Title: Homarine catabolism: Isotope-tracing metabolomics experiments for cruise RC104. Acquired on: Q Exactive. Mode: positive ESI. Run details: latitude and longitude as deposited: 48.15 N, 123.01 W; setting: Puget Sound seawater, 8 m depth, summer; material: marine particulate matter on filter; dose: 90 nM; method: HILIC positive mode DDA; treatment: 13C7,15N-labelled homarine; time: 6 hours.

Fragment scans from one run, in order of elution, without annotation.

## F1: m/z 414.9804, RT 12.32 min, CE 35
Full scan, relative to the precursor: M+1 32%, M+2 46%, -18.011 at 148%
119.0856	999
251.9806	820
245.1129	545
274.9970	455
380.0170	306
384.0029	303
324.7113	287
267.1359	279
88.1238	272
352.9384	256
209.9521	253
62.8983	252
168.8771	248
139.0388	247
361.3780	240
159.1047	232
60.8980	223

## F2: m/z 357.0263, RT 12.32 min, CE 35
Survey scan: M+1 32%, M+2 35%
304.9043	999
286.8933	697
289.9947	683
329.0464	635
226.9719	427
237.1770	403
202.9831	333
289.8834	325
264.0428	318
91.0450	302
129.9420	294

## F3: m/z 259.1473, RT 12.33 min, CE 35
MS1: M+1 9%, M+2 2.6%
212.9762	999
235.9921	735
216.0663	431
151.0060	246
216.0534	143
63.0271	131
133.1014	100
217.1584	88
202.1789	77
223.1116	70
231.1732	70
88.0231	68
228.0190	67
93.0538	66
254.9746	64

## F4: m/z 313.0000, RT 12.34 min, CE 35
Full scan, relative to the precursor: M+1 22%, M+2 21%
91.0548	999
176.0253	824
158.0150	549
267.0247	444
134.9989	420
153.0097	418
199.0417	326
308.0002	310
181.0311	291
149.0236	283
285.0350	233
290.0032	222
307.9380	198
196.9849	187
193.1335	172
220.0817	156
50.0793	149
147.8456	144
155.9292	142
140.1725	140

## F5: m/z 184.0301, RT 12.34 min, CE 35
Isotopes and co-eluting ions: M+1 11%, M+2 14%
137.9981	999
156.0078	465
119.9879	376
161.0140	308
179.0239	260
136.9966	172
155.0069	169
143.0040	92
161.0408	77
118.0353	56
135.0616	53
117.0511	51
178.0230	48
101.9773	40

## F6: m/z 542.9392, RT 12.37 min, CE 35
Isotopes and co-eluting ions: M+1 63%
250.9807	999
115.6194	562
329.4790	547
72.8347	542
62.8352	539
132.5447	537
203.5176	537
138.4747	525
80.6616	523
517.0603	516
51.2598	514
275.1307	496
56.6640	485
226.3600	475
58.7060	473
61.6923	460
53.3579	454

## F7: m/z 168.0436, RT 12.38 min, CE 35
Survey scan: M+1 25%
145.0279	999
102.0224	747
120.0327	646
163.0383	377
122.0120	295
163.0200	187
145.0096	172
168.0436	161
140.0225	119
125.0381	72
121.9937	68
140.0041	65
84.0120	61
143.0486	56
151.1233	41

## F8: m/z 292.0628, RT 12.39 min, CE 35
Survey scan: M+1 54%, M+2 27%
264.0415	999
246.0309	742
287.0573	441
269.0468	373
269.0134	330
228.0199	165
292.0623	93
202.0409	52
218.0358	44

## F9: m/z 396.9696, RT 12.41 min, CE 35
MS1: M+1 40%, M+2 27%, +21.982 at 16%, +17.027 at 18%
210.9999	999
192.9892	868
216.0051	838
234.0162	763
294.7563	420
121.8712	354
50.0547	331
51.0808	329

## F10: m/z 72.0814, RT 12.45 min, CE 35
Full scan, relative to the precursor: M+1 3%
72.0815	999
55.0550	185
57.0581	62

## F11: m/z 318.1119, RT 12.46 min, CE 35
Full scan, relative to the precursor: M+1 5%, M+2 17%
313.1065	999
295.0959	753
290.0905	738
248.0438	494
254.0331	207
215.1725	202
288.0750	175
318.1122	169
270.0648	169
272.0438	153
272.0803	137
230.0333	131
219.0170	95
268.0489	87
201.0067	64
293.0801	57
146.0664	42

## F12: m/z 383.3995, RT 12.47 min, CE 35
193.1336	999
266.9571	778
359.9783	507
342.3991	376
267.9583	361
290.9237	350
301.9747	349
219.9506	334
379.9057	334
334.0136	330
128.0299	324
305.3213	313
221.9935	312
335.0536	312
142.0863	307
124.0203	301
181.9602	279

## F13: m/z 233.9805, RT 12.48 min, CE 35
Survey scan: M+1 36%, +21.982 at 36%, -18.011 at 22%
210.9643	999
192.9537	315
174.0759	305
178.1224	203
220.2363	162
211.0221	135
185.0438	118
228.9744	106
160.0456	104
142.0349	102
211.0564	97
218.1531	96
127.1138	76
86.9096	69
233.9803	66
229.0329	60
168.1607	58
220.2475	58
75.8949	58
64.9253	56
59.8869	55
90.9760	54

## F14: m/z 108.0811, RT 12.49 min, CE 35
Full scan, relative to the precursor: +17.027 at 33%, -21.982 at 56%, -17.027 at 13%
108.0811	999
102.4248	19
72.5927	19
69.8513	19
75.8713	18
100.3272	17
82.8587	17
61.8053	15
65.0251	15

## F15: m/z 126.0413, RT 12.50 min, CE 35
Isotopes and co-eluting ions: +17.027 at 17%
102.0222	999
120.0328	832
101.0255	692
103.0256	675
121.0150	614
121.0361	417
119.0361	362
85.0514	193
103.0192	187
109.0766	163
82.9252	125
115.0920	120
52.9289	110

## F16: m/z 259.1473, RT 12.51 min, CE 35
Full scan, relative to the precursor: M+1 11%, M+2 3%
212.9762	999
235.9922	965
215.8279	600
151.0060	347
63.0270	174
217.1583	151
212.9639	129
230.9866	91
231.1749	76
209.9680	70
190.8385	64

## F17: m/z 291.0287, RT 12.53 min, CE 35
268.0127	999
291.0284	107
250.0025	91

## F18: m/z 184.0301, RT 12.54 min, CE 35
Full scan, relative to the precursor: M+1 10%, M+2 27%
137.9979	999
156.0078	481
161.0139	327
119.9879	320
155.0070	226
179.0238	222
136.9965	141
161.0407	96
143.0039	86
86.0970	78
178.0230	76
135.0616	64
118.0354	59
117.0512	52

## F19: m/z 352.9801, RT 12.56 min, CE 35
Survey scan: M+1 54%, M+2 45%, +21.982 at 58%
192.9897	999
210.9999	917
216.0051	783
218.9825	720
234.0157	655
239.0210	499
325.0294	312
326.8848	263
62.9796	167
163.9472	160

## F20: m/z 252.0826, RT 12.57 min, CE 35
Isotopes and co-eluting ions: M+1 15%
104.1073	999
229.0664	830
160.0455	767
211.0562	762
218.7455	506
206.0510	484
142.0350	385
183.0616	367
188.0404	299
194.0845	191
165.0511	181
136.0616	164
224.0280	156
178.0559	151
75.9247	126
204.1788	111
71.0941	107
55.9838	101
129.8895	99
75.8735	95

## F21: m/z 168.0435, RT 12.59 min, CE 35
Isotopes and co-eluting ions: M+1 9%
145.0278	999
102.0223	870
120.0327	746
163.0383	366
122.0119	300
145.0095	228
163.0201	189
140.0223	152
168.0434	119
140.0041	112
143.0487	77
121.9939	71
125.0382	65
84.0120	56
78.0226	45
104.0017	40

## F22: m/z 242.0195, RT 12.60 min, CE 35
195.9879	999
213.9985	964
214.8619	610
218.9665	537
219.0042	500
237.0146	399
212.9974	224
194.9874	212
242.0198	116
192.9897	95
213.9779	68
195.9619	66
216.9696	63
218.0029	61
83.0557	57
212.0003	56
210.9652	54
86.9535	52
177.9773	51
101.0130	50
86.9230	50
75.9279	47

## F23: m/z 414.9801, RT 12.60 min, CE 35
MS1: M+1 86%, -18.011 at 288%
119.0859	999
251.9815	706
245.1133	429
274.9973	387
270.8262	276
378.8103	255
206.8574	253
235.8577	252

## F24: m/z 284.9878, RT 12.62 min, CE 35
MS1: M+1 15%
156.0769	999
211.0000	850
128.9535	831
66.9423	829
53.0432	764
94.9999	752
93.0550	744
204.1699	721
218.2727	716
146.8694	706
204.0786	704
212.0685	702
82.0994	676

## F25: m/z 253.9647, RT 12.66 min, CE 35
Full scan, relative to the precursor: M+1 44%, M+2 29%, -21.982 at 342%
230.9487	999
212.9383	789
248.9471	452
216.0690	347
253.9647	164
207.9983	82
82.9499	45
204.2092	44
174.8399	43
66.9008	41
106.0329	41
138.8751	41
103.0563	40
130.9236	40

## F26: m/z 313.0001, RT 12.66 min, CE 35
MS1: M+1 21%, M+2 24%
91.0548	999
176.0257	731
158.0150	567
153.0098	354
220.8997	352
134.9991	308
149.0237	303
286.9077	279
199.0417	237
304.9164	227
290.0517	172
271.9292	168
289.9416	162
282.7478	155
181.0313	155
220.8887	151
204.0017	143
182.7911	141
293.7738	140
132.1108	139
78.0225	131
94.0505	131

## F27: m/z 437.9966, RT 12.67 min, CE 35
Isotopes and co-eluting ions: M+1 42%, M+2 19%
274.9596	999
415.0064	170
239.1498	164
147.1479	126
192.9895	121
138.9051	121
417.3774	118
56.9543	117
62.9628	115
161.1600	114
119.1407	112

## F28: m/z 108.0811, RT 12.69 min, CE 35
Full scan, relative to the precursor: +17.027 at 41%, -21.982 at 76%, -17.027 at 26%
108.0812	999
67.1249	22
72.8500	21
91.6717	17
60.5586	16
73.3278	16
81.5195	15
51.2856	14
100.9931	13
72.7526	13
50.0996	13

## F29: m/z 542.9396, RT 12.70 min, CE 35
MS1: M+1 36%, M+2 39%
250.9802	999
366.4228	451
291.9605	441
383.1471	420
274.3244	420
61.0095	399
382.6973	394
172.8558	389
107.8717	388
69.9441	384
298.2779	383
79.0885	378
245.8597	369

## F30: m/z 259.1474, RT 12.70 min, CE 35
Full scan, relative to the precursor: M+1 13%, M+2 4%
212.9761	999
235.9922	828
212.9617	175
151.0058	131
217.1586	108
209.9680	70
79.9301	68
77.9077	68

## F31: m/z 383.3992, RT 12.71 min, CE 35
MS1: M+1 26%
266.9573	999
290.9253	528
308.9351	460
158.9336	455
193.1336	453
135.0154	386
66.9025	367
242.8349	344
237.7328	342
146.0490	340
266.0278	325
97.9833	314

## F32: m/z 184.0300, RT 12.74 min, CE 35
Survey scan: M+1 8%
137.9980	999
156.0079	562
119.9879	333
161.0139	303
179.0238	275
155.0070	213
136.9965	187
161.0406	95
143.0038	92
117.0513	74
178.0229	54
118.0352	46
86.0971	46
184.0298	42
135.0616	41
143.0304	41

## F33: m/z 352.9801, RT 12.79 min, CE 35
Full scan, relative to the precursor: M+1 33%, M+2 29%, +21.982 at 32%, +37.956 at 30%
192.9895	999
216.0053	743
211.0002	707
234.0159	530
239.0220	286
122.8842	141
326.8863	125
215.9710	117
127.0171	107
56.8890	104
83.1156	104
55.9840	96

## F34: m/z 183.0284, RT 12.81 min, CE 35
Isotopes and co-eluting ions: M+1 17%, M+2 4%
155.0069	999
136.9964	775
178.0229	515
160.0123	307
110.0717	87
154.0102	50
166.1338	43

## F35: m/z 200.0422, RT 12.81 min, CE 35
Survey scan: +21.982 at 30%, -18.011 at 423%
194.9862	999
177.0264	887
154.0107	657
136.0001	616
159.0158	530
171.9765	273
127.0327	270
150.9765	182
152.9741	166
200.0423	165
74.0970	142
134.9988	139
82.8892	132
170.9844	124
76.9286	122
134.9048	106
61.9690	106
106.9426	103

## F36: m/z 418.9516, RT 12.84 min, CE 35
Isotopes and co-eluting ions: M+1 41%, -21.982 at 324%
64.2799	999
413.2601	984
122.7282	942
100.7659	923
79.4909	916
277.6746	911
65.4199	893
106.2935	883
116.6587	862
69.7188	860
88.5597	838
69.7898	833
72.7401	822
122.3641	819
53.1641	809
75.8490	804
158.8466	795
163.2707	792

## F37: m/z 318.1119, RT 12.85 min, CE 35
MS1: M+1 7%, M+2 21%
313.1067	999
290.0907	667
295.0960	621
248.0438	454
254.0332	232
270.0645	175
272.0802	160
272.0440	160
318.1124	152
288.0747	141
230.0335	127
219.0174	111
268.0490	103
286.0595	54
201.0069	44

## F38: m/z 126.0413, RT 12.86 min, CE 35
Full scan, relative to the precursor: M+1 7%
102.0224	999
121.0153	736
101.0255	705
103.0257	656
120.0326	656
121.0361	462
119.0361	383
85.0516	163
63.0308	146
66.9600	114
120.0147	110
82.9463	95

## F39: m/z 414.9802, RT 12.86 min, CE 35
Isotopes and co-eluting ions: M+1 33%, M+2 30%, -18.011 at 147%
214.1336	999
251.9809	366
119.0859	350
214.1467	260
274.9977	101
69.9091	87
69.9065	87
72.9997	87
73.0094	82
91.9842	81
137.8496	81
67.0485	80

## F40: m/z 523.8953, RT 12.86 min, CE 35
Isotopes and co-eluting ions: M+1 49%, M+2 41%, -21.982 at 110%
272.9623	999
280.3276	252
316.7564	252
226.9982	251
81.1097	245
90.0841	245
214.8499	226
137.1534	225
512.2077	216
371.6969	216
168.1245	214
61.9339	203
51.0060	197

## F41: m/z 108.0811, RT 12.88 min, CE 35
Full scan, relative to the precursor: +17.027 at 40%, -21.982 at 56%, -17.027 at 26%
108.0811	999
58.9034	19
59.0735	18
93.9180	17
93.0578	16
67.0550	16
100.1264	15

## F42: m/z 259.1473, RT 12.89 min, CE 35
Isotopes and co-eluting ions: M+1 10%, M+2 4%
212.9762	999
235.9922	963
214.2700	282
217.1589	142
209.9680	85
253.9794	84
119.0861	74
80.0376	58
59.8928	58

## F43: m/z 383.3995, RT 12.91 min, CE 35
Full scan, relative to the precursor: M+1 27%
217.1880	999
266.9574	612
301.9793	325
248.9467	287
193.1340	271
292.9367	220
267.9586	206
308.9353	190
289.9749	171
276.1491	165
235.2521	160
143.1068	147
271.7951	147
285.9101	145
75.9566	135
84.0872	132

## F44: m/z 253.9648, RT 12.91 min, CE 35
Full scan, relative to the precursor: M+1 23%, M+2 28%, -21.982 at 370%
212.9384	999
230.9488	906
248.9471	458
253.9654	161
98.0756	41

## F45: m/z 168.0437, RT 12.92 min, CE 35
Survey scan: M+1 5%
145.0278	999
102.0223	902
120.0327	650
163.0383	382
122.0120	344
145.0096	191
140.0223	186
163.0201	180
168.0440	143
140.0040	105
84.0118	90
125.0381	69
121.9937	65
143.0486	56
144.0311	48
140.0343	47

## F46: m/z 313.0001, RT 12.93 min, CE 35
91.0547	999
176.0255	757
158.0147	631
199.0415	357
307.9381	282
149.0235	281
181.0309	280
286.9063	257
134.9989	255
289.9413	250
153.0097	223
271.9301	214
214.9950	175
304.9162	161
196.9848	153
301.9795	152
193.1332	142
104.1199	134
71.0253	133
275.7293	121
177.9642	115
187.8255	113

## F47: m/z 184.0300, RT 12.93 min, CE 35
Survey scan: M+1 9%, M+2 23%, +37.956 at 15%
137.9978	999
156.0077	588
119.9877	325
161.0138	314
179.0239	256
155.0068	238
136.9965	195
161.0407	132
178.0230	99
117.0512	90
135.0616	73
143.0037	67
118.0352	60
136.0457	49
143.0303	44
154.0101	43

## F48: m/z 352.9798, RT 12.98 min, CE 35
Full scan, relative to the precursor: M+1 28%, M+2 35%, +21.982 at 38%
211.0000	999
192.9895	970
216.0049	872
234.0156	406
239.0216	270
326.8851	238
274.9597	162
312.3254	139
248.2211	125

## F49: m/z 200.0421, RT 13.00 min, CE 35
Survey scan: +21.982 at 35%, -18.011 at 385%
177.0264	999
154.0105	980
194.9861	726
159.0156	641
135.9999	605
150.9768	274
127.0328	215
76.9287	185
171.9765	158
153.0105	152
176.0256	150
176.9517	150
113.1080	129
155.9394	115
122.0283	114
64.0094	111
76.9139	109
120.1313	108
54.9236	102

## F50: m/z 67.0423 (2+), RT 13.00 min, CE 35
67.0423	999
127.5824	722
105.5862	639
104.2513	626
126.1573	601
61.7787	573
122.6799	553
70.4268	544
72.2865	540
53.0356	538
87.5431	521
72.7398	502

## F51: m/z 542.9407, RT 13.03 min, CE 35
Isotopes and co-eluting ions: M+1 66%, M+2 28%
215.0807	999
215.0679	417
250.9799	330
311.0614	141
440.4761	141
72.9403	141
118.0531	139
380.0166	139
532.3610	135
367.7009	134
135.8281	127
120.1249	119

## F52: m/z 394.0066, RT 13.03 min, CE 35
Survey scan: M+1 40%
274.9600	999
297.9774	366
211.0000	292
349.9900	285
195.1220	280
309.2415	261
212.2656	249
63.9226	191

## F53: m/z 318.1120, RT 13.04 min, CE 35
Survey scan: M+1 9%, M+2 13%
313.1065	999
290.0904	760
295.0959	611
248.0438	464
254.0332	246
270.0644	215
288.0749	161
272.0797	159
230.0331	140
272.0436	125
318.1124	119
219.0170	115
268.0491	70
286.0593	58
201.0068	53
128.0556	50
224.7992	43

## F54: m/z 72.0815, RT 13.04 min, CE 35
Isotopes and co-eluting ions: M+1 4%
72.0815	999
55.0550	159
57.0581	58

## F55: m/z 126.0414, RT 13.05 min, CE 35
102.0223	999
101.0254	919
103.0256	786
121.0150	675
120.0327	614
119.0360	597
121.0361	430
85.0516	224
84.9276	200
103.0195	171
62.0453	160

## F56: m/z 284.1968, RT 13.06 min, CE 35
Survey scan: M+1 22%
239.1387	999
255.9749	667
243.8816	606
60.0685	604
160.8352	579
192.1432	579
263.2986	545
78.9926	521
96.0770	503

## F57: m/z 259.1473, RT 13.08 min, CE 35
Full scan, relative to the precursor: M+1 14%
212.9765	999
235.9922	890
215.1798	497
215.1669	231
209.9678	185
212.9618	162
217.1590	148
133.1012	101
191.9570	97
175.8516	83
210.9649	77
82.9889	69
176.9716	66

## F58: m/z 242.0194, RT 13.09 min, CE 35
195.9879	999
213.9984	862
218.9664	576
219.0038	462
237.0143	376
194.9874	185
212.9982	178
242.0203	108
236.0134	64
218.0030	63
172.1158	62
236.9939	60
200.9562	56
180.1759	53
133.9669	49
123.0769	48
195.9625	48
171.1132	47
134.0056	47
152.9147	45
79.1034	43

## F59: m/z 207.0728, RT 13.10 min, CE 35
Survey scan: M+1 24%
143.0303	999
100.0248	491
198.9707	442
161.0409	363
184.0439	332
118.0356	260
166.0461	248
181.0898	210
203.0309	210
56.9466	206
66.9064	198
55.9641	164
61.9870	162

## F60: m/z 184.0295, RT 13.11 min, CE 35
137.9978	999
156.0078	637
179.0239	340
119.9880	330
161.0137	312
155.0068	263
136.9964	198
161.0408	98
117.0512	85
178.0232	83
118.0353	71
136.0456	70
143.0039	63
179.0517	62
143.0306	56
135.0618	48
160.0125	46
154.0106	45
98.0967	45
184.0298	45

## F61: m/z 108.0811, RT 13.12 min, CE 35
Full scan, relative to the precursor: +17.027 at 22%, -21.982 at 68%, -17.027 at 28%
108.0812	999
67.0550	20
68.9929	15

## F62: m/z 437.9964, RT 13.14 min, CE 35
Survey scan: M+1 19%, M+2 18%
274.9597	999
239.1498	138
297.9420	119
339.1793	117
57.9207	117
288.3228	115
313.1660	113
62.0765	101
118.9266	100
92.0287	97

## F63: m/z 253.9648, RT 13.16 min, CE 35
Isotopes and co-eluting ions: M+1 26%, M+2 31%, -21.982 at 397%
230.9486	999
212.9382	993
248.9468	510
253.9642	189
218.7695	108
82.9710	44
82.9400	42
